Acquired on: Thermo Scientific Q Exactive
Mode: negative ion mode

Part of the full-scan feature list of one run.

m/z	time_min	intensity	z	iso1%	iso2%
426.961	15.58	5.3e4	-	-	-
434.948	15.59	2.0e5	-	-	-
516.951	15.59	1.8e5	-	-	-
283.264	15.59	9.9e4	-	-	-
141.236	15.59	9.6e4	-	-	-
369.980	15.59	9.4e4	-	-	-
130.060	15.59	7.0e4	-	-	-
110.072	15.59	5.3e4	-	-	-
93.046	15.59	5.0e4	-	-	-
97.027	15.59	4.8e4	-	-	-
134.025	15.59	4.3e4	-	-	-
147.946	15.59	1.5e5	-	-	-
156.998	15.59	1.0e5	-	-	-
141.054	15.59	7.8e4	-	-	-
219.175	15.59	4.5e4	-	-	-
145.050	15.59	4.4e4	-	-	-
149.944	15.60	8.1e4	-	-	-
483.965	15.60	8.0e4	-	-	-
200.023	15.60	6.4e4	-	-	-
257.015	15.60	5.2e4	-	-	-
85.999	15.61	1.4e5	-	-	-
104.035	15.61	1.3e5	-	-	-
283.028	15.61	7.9e4	-	-	-
556.944	15.61	7.2e4	-	-	-
294.000	15.61	6.0e4	-	-	-
300.991	15.61	4.3e4	-	-	-
232.979	15.62	1.2e5	-	-	-
158.989	15.62	9.8e4	-	-	-
156.998	15.62	8.9e4	-	-	-
100.004	15.62	5.2e4	-	-	-
365.031	15.62	4.1e4	-	-	-
176.983	15.63	4.4e5	-	-	-
172.958	15.63	4.3e5	-	-	-
224.165	15.63	4.2e5	1	12	-
154.947	15.63	2.2e5	-	-	-
235.953	15.63	2.1e5	-	-	-
352.945	15.63	2.0e5	-	-	-
278.000	15.63	1.8e5	-	-	-
299.006	15.63	1.4e5	-	-	-
313.931	15.63	1.2e5	-	-	-
137.036	15.63	6.8e4	-	-	-
262.955	15.63	6.2e4	-	-	-
162.940	15.63	5.6e4	-	-	-
248.986	15.63	5.4e4	-	-	-
166.062	15.63	5.3e4	-	-	-
320.047	15.63	4.7e4	-	-	-
474.941	15.63	4.4e4	-	-	-
101.024	15.64	1.4e5	-	-	-
148.970	15.64	1.2e5	-	-	-
147.962	15.64	7.2e4	-	-	-
355.978	15.64	7.0e4	-	-	-
256.236	15.64	5.3e4	-	-	-
232.924	15.64	5.2e4	-	-	-
242.995	15.64	5.0e4	-	-	-
248.072	15.64	4.6e4	-	-	-
157.023	15.64	4.6e4	-	-	-
113.024	15.64	4.4e4	-	-	-
140.999	15.65	1.5e5	-	-	-
104.035	15.65	1.5e5	-	-	-
239.039	15.65	7.7e4	-	-	-
352.006	15.65	6.1e4	-	-	-
135.945	15.65	3.9e4	-	-	-
101.981	15.66	3.5e5	-	-	-
99.037	15.66	9.8e4	-	-	-
130.060	15.66	5.1e4	-	-	-
157.994	15.67	6.3e4	-	-	-
167.071	15.67	4.1e4	-	-	-
135.971	15.68	1.0e5	-	-	-
195.906	15.68	5.6e4	-	-	-
255.233	15.69	2.0e5	-	-	-
270.942	15.69	1.8e5	-	-	-
160.935	15.69	1.3e5	-	-	-
77.015	15.69	5.8e4	-	-	-
101.010	15.69	5.6e4	-	-	-
173.957	15.69	5.3e4	-	-	-
237.953	15.69	4.4e4	-	-	-
194.905	15.70	4.4e5	-	-	-
117.929	15.70	2.5e5	-	-	-
223.127	15.70	1.8e5	-	-	-
222.914	15.70	1.4e5	-	-	-
132.923	15.70	1.1e5	-	-	-
114.934	15.70	1.0e5	-	-	-
98.975	15.70	7.3e4	-	-	-
146.909	15.70	4.9e4	-	-	-
254.961	15.70	4.1e4	-	-	-
96.976	15.71	1.4e5	-	-	-
99.926	15.71	1.4e5	-	-	-
115.921	15.71	1.0e5	-	-	-
159.939	15.71	8.7e4	-	-	-
98.975	15.72	9.2e4	-	-	-
118.927	15.72	5.6e4	-	-	-
166.014	15.72	4.2e4	-	-	-
100.985	15.73	1.5e5	-	-	-
180.932	15.73	4.4e4	-	-	-
77.015	15.73	4.3e4	-	-	-
112.040	15.73	4.2e4	-	-	-
622.916	15.73	4.1e4	-	-	-
260.998	15.74	2.0e5	-	-	-
141.036	15.74	1.8e5	-	-	-
392.938	15.74	5.6e4	-	-	-
540.912	15.75	4.0e4	-	-	-
140.992	15.76	8.9e4	-	-	-
144.045	15.76	4.7e4	-	-	-
389.291	15.76	4.2e4	-	-	-
458.909	15.77	5.2e4	-	-	-
126.951	15.77	4.7e4	-	-	-
101.061	15.78	1.9e5	-	-	-
141.036	15.78	1.0e5	-	-	-
140.998	15.78	8.2e4	-	-	-
99.038	15.78	7.4e4	-	-	-
101.024	15.79	1.1e5	-	-	-
188.939	15.79	6.4e4	-	-	-
141.029	15.80	2.1e5	-	-	-
82.003	15.80	4.1e4	-	-	-
85.999	15.80	2.5e5	-	-	-
186.103	15.80	1.0e5	-	-	-
77.015	15.80	5.4e4	-	-	-
176.044	15.80	4.8e4	-	-	-
101.024	15.81	1.4e5	-	-	-
144.975	15.81	9.5e4	-	-	-
310.935	15.81	9.4e4	-	-	-
376.907	15.81	5.6e4	-	-	-
103.022	15.81	5.2e4	-	-	-
222.915	15.82	6.8e4	-	-	-
125.899	15.84	2.1e5	-	-	-
77.015	15.84	4.5e4	-	-	-
127.897	15.85	1.1e5	-	-	-
134.973	15.85	4.0e4	-	-	-
125.900	15.87	3.1e5	-	-	-
99.038	15.87	6.1e4	-	-	-
116.934	15.88	4.4e5	-	-	-
147.023	15.88	4.9e4	-	-	-
145.970	15.89	7.7e4	-	-	-
141.966	15.90	5.1e4	-	-	-
228.932	15.91	9.3e4	-	-	-
98.975	15.91	5.5e4	-	-	-
162.960	15.92	1.0e5	-	-	-
77.015	15.92	6.1e4	-	-	-
188.905	15.93	7.0e4	-	-	-
367.047	15.94	4.4e4	-	-	-
174.934	15.95	4.3e4	-	-	-
141.004	15.96	1.1e5	-	-	-
146.908	15.96	6.5e4	-	-	-
162.893	15.96	4.9e4	-	-	-
400.868	15.96	4.8e4	-	-	-
121.014	15.96	3.9e4	-	-	-
365.051	16.01	1.1e5	-	-	-
155.065	16.02	6.7e4	-	-	-
211.882	16.07	6.0e4	-	-	-
294.903	16.07	5.8e4	-	-	-
116.972	16.10	7.3e4	-	-	-
136.892	16.12	1.5e5	-	-	-
334.896	16.12	4.5e4	-	-	-
147.022	16.13	6.0e4	-	-	-
146.908	16.14	6.7e4	-	-	-
135.895	16.15	5.7e4	-	-	-
141.029	16.17	6.0e4	-	-	-
217.836	16.18	6.6e4	-	-	-
96.960	16.22	8.0e4	-	-	-
155.065	16.23	6.2e4	-	-	-
146.909	16.24	5.7e4	-	-	-
270.003	16.25	3.4e5	-	-	-
272.883	16.26	6.5e4	-	-	-
98.972	16.27	1.5e5	-	-	-
215.837	16.27	1.4e5	-	-	-
241.012	16.31	4.8e4	-	-	-
141.070	16.33	3.9e5	-	-	-
147.023	16.34	4.2e4	-	-	-
140.963	16.37	3.8e5	-	-	-
116.972	16.39	4.2e4	-	-	-
155.065	16.41	8.1e4	-	-	-
141.071	16.46	2.4e5	-	-	-
239.040	16.47	1.9e5	-	-	-
141.070	16.51	2.9e5	-	-	-
104.035	16.52	9.2e4	-	-	-
271.998	16.54	1.3e5	-	-	-
140.964	16.61	2.3e5	-	-	-
140.964	16.66	2.1e5	-	-	-
141.070	16.69	2.2e5	-	-	-
140.963	16.73	1.7e5	-	-	-
141.070	16.74	2.0e5	-	-	-
156.998	16.74	9.7e4	-	-	-
156.998	16.79	9.5e4	-	-	-
146.909	16.79	6.1e4	-	-	-
155.065	16.81	7.5e4	-	-	-
140.963	16.88	1.1e5	-	-	-
104.035	16.91	6.1e4	-	-	-
140.964	16.92	1.8e5	-	-	-
154.941	16.94	4.1e4	-	-	-
141.070	16.95	1.7e5	-	-	-
147.022	16.99	6.0e4	-	-	-
147.023	17.00	5.6e4	-	-	-
140.964	17.03	1.4e5	-	-	-
155.065	17.04	7.0e4	-	-	-
141.070	17.07	1.6e5	-	-	-
211.882	17.08	5.2e4	-	-	-
282.958	17.09	4.9e4	-	-	-
260.976	17.09	4.7e4	-	-	-
140.963	17.11	1.5e5	-	-	-
146.908	17.11	5.9e4	-	-	-
154.940	17.11	4.4e4	-	-	-
140.964	17.20	1.1e5	-	-	-
147.023	17.20	5.3e4	-	-	-
146.909	17.21	5.7e4	-	-	-
154.940	17.21	4.4e4	-	-	-
141.070	17.30	1.4e5	-	-	-
313.931	17.31	1.9e5	-	-	-
277.089	17.38	4.9e4	-	-	-
76.970	17.40	1.7e5	-	-	-
146.909	17.40	4.9e4	-	-	-
131.035	17.41	6.9e4	-	-	-
255.107	17.46	3.6e5	-	-	-
178.059	17.46	5.7e4	-	-	-
156.998	17.48	1.2e5	-	-	-
141.070	17.48	1.2e5	-	-	-
104.035	17.50	4.7e4	-	-	-
196.994	17.51	2.2e5	-	-	-
173.031	17.51	1.3e5	-	-	-
140.964	17.51	1.2e5	-	-	-
195.086	17.51	9.9e4	-	-	-
369.198	17.51	8.6e4	-	-	-
154.940	17.51	4.8e4	-	-	-
93.046	17.54	4.5e4	-	-	-
347.216	17.55	7.0e4	1	13	-
104.035	17.55	5.7e4	-	-	-
145.153	17.56	2.3e5	-	-	-
155.065	17.56	1.1e5	-	-	-
236.100	17.57	7.1e4	-	-	-
131.035	17.58	6.7e4	-	-	-
156.078	17.60	2.5e5	1	7	-
258.082	17.60	1.2e5	-	-	-
241.086	17.60	1.2e5	-	-	-
175.108	17.60	4.0e4	-	-	-
185.090	17.61	6.0e4	-	-	-
174.101	17.62	1.5e5	-	-	-
341.192	17.63	9.4e4	-	-	-
131.035	17.64	7.6e4	-	-	-
173.177	17.65	1.1e5	-	-	-
146.095	17.66	1.4e5	-	-	-
156.998	17.66	1.2e5	-	-	-
227.101	17.67	4.1e5	-	-	-
230.076	17.67	1.8e5	1	9	-
217.058	17.67	1.2e5	-	-	-
147.102	17.67	8.3e4	-	-	-
131.035	17.67	6.4e4	-	-	-
145.042	17.68	2.4e5	-	-	-
248.072	17.68	5.3e4	-	-	-
398.123	17.68	4.9e4	-	-	-
313.186	17.68	4.9e4	-	-	-
145.154	17.71	2.4e5	1	7	-
173.176	17.71	1.0e5	-	-	-
141.070	17.71	1.0e5	-	-	-
319.063	17.71	7.7e4	1	12	-
104.035	17.71	4.8e4	-	-	-
147.022	17.71	4.4e4	-	-	-
271.081	17.72	6.3e4	-	-	-
320.047	17.73	1.4e5	-	-	-
104.035	17.75	5.0e4	-	-	-
145.154	17.76	1.7e5	-	-	-
173.032	17.76	8.1e4	-	-	-
154.941	17.76	4.0e4	-	-	-
293.063	17.78	7.3e4	-	-	-
131.035	17.78	6.6e4	-	-	-
145.043	17.86	1.3e5	-	-	-
145.042	17.88	1.8e5	-	-	-
156.998	17.88	1.2e5	-	-	-
141.071	17.89	6.0e4	-	-	-
141.070	17.90	9.1e4	-	-	-
145.041	17.97	4.4e4	-	-	-
173.177	18.00	4.8e4	-	-	-
173.032	18.00	3.9e4	-	-	-
145.154	18.01	1.1e5	-	-	-
97.000	18.01	4.2e4	-	-	-
97.000	18.02	4.2e4	-	-	-
96.939	18.06	4.4e4	-	-	-
265.057	18.08	8.6e4	-	-	-
155.065	18.08	4.4e4	-	-	-
104.035	18.08	4.0e4	-	-	-
145.153	18.10	9.7e4	-	-	-
156.998	18.11	1.3e5	-	-	-
279.000	18.12	5.9e4	-	-	-
145.042	18.14	9.1e4	-	-	-
140.963	18.14	8.7e4	-	-	-
96.939	18.14	6.2e4	-	-	-
154.940	18.14	4.3e4	-	-	-
155.065	18.14	4.0e4	-	-	-
156.998	18.22	1.1e5	-	-	-
187.128	18.22	6.4e4	-	-	-
141.070	18.24	7.7e4	-	-	-
97.000	18.24	6.0e4	-	-	-
355.978	18.25	7.5e4	-	-	-
141.071	18.27	6.6e4	-	-	-
141.070	18.30	7.1e4	-	-	-
145.154	18.30	6.8e4	-	-	-
97.000	18.30	6.5e4	-	-	-
141.071	18.37	7.0e4	-	-	-
97.000	18.37	6.3e4	-	-	-
145.154	18.37	5.8e4	-	-	-
96.939	18.40	7.2e4	-	-	-
140.963	18.40	6.9e4	-	-	-
145.042	18.40	5.8e4	-	-	-
154.940	18.40	4.3e4	-	-	-
141.070	18.46	6.6e4	-	-	-
145.042	18.47	5.1e4	-	-	-
97.000	18.50	7.5e4	-	-	-
96.939	18.53	8.1e4	-	-	-
140.964	18.53	6.6e4	-	-	-
145.043	18.53	4.7e4	-	-	-
214.131	18.57	6.0e4	-	-	-
97.000	18.60	8.5e4	-	-	-
141.070	18.60	6.1e4	-	-	-
145.153	18.61	4.2e4	-	-	-
96.939	18.67	8.9e4	-	-	-
141.071	18.77	5.6e4	-	-	-
97.000	18.80	9.3e4	-	-	-
141.070	18.85	5.6e4	-	-	-
96.960	18.85	4.4e4	-	-	-
96.939	18.90	9.8e4	-	-	-
96.939	18.95	9.7e4	-	-	-
140.963	18.95	5.2e4	-	-	-
